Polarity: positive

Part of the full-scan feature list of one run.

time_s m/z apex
42 146.165 2.0e2
43 223.988 4.2e2
43 200.972 3.2e2
43 182.961 2.8e2
43 112.007 2.7e2
43 111.011 2.7e2
43 198.939 2.6e2
43 128.019 1.9e2
45 131.128 3.0e2
47 542.727 1.6e3
47 290.843 3.3e3
47 206.879 1.9e3
47 458.766 1.2e3
47 292.845 1.2e3
47 632.647 8.6e2
47 716.611 8.4e2
47 380.763 7.1e2
47 718.609 6.5e2
47 800.571 6.2e2
47 884.534 5.3e2
47 464.726 5.3e2
47 548.688 5.3e2
47 802.571 5.0e2
47 806.535 3.9e2
47 1054.457 3.9e2
47 722.578 3.3e2
47 550.686 3.0e2
47 794.613 2.9e2
47 890.502 2.8e2
47 1058.428 2.5e2
47 374.805 2.4e2
47 712.651 2.3e2
47 720.609 2.3e2
47 888.530 2.1e2
47 1140.416 2.1e2
47 628.689 2.1e2
47 804.566 1.9e2
47 291.850 1.8e2
48 122.922 1.1e3
48 208.885 7.1e2
